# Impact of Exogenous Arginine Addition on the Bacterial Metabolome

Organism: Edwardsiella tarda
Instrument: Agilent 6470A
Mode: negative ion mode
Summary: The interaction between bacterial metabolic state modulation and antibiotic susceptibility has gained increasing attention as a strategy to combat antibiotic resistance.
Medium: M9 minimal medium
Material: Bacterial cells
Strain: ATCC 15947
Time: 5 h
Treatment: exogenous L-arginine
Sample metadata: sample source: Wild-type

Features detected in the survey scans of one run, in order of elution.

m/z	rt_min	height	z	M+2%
544.265	8.55	4.2e5	-	-
680.303	8.55	3.7e5	-	-
569.336	8.56	8.4e5	1	-
115.923	8.56	4.9e5	-	-
192.928	8.56	3.2e5	-	-
442.894	8.56	3.2e5	-	-
309.174	8.57	1.9e6	1	-
233.158	8.57	4.3e5	-	-
226.965	8.58	1.7e6	1	-
294.953	8.58	7.5e5	-	-
306.919	8.58	7.4e5	-	-
362.940	8.58	5.3e5	-	-
271.227	8.58	4.2e5	-	-
559.315	8.59	7.8e5	1	-
582.304	8.59	5.8e5	1	-
299.258	8.59	5.7e5	-	-
158.977	8.61	2.4e6	1	63
522.282	8.62	1.0e6	1	-
452.241	8.63	1.1e6	1	-
112.989	8.63	7.9e5	-	-
520.269	8.63	4.6e5	-	-
374.906	8.63	4.5e5	-	-
152.995	8.64	9.3e5	-	-
449.191	8.64	4.6e5	-	-
311.168	8.65	2.5e6	1	-
607.184	8.65	9.1e5	-	-
585.330	8.65	4.8e5	-	-
385.938	8.65	4.1e5	-	-
554.272	8.66	2.0e6	1	-
112.990	8.66	4.1e5	-	-
655.229	8.68	1.7e6	1	-
580.288	8.68	1.3e6	1	-
790.201	8.68	1.0e6	1	-
723.216	8.68	7.7e5	-	-
648.209	8.68	7.6e5	-	-
633.201	8.68	4.5e5	-	-
832.474	8.68	3.5e5	-	-
448.412	8.69	8.4e5	-	-
454.148	8.69	7.7e5	-	-
576.208	8.69	5.1e5	-	-
130.971	8.69	5.5e5	-	-
515.289	8.69	3.4e5	-	-
447.433	8.70	2.0e6	-	-
1352.802	8.70	1.6e6	1	21
535.240	8.70	1.5e6	1	-
604.197	8.70	7.9e5	1	-
130.946	8.70	7.4e5	-	-
129.562	8.70	7.3e5	-	-
602.202	8.70	5.4e5	-	-
112.820	8.70	5.0e5	-	-
584.226	8.70	4.1e5	-	-
1127.477	8.70	4.0e5	-	-
644.195	8.70	3.9e5	-	-
416.999	8.70	3.4e5	-	-
487.020	8.70	3.4e5	-	-
451.302	8.71	3.0e6	-	-
508.219	8.71	2.6e6	1	30
722.213	8.71	2.4e6	-	-
196.037	8.71	1.9e6	-	-
466.257	8.71	1.8e6	1	-
991.502	8.71	1.7e6	1	-
580.221	8.71	1.5e6	-	-
112.819	8.71	1.3e6	-	-
1059.492	8.71	9.1e5	1	-
100.171	8.71	8.4e5	-	-
115.922	8.71	7.7e5	-	-
1374.783	8.71	6.6e5	1	-
115.943	8.71	5.7e5	-	-
113.067	8.71	5.1e5	-	-
224.787	8.71	5.0e5	-	-
100.282	8.71	4.7e5	-	-
449.636	8.71	4.2e5	-	-
129.565	8.71	3.3e5	-	-
564.258	8.72	1.3e6	1	-
214.048	8.72	9.3e5	-	-
478.256	8.72	6.3e5	-	-
524.298	8.72	6.1e5	-	-
518.470	8.72	4.6e5	-	-
1396.765	8.72	4.4e5	-	-
115.897	8.72	6.4e5	-	-
130.915	8.72	6.1e5	-	-
492.271	8.72	5.4e5	-	-
534.218	8.72	3.3e5	-	-
249.149	8.73	2.1e6	1	-
508.267	8.73	1.7e6	1	-
858.188	8.73	4.9e5	-	-
494.289	8.74	5.8e5	-	-
356.186	8.74	3.7e5	-	-
555.320	8.75	4.7e5	-	-
926.175	8.75	3.2e5	-	-
590.273	8.75	7.7e5	1	-
596.284	8.75	7.6e5	-	-
622.299	8.75	5.4e5	1	-
569.335	8.77	1.2e6	1	-
523.228	8.79	1.3e6	1	-
112.963	8.79	4.4e5	-	-
353.200	8.80	1.1e6	1	-
175.958	8.80	4.0e5	-	-
160.975	8.81	1.5e6	-	-
112.989	8.81	1.0e6	-	-
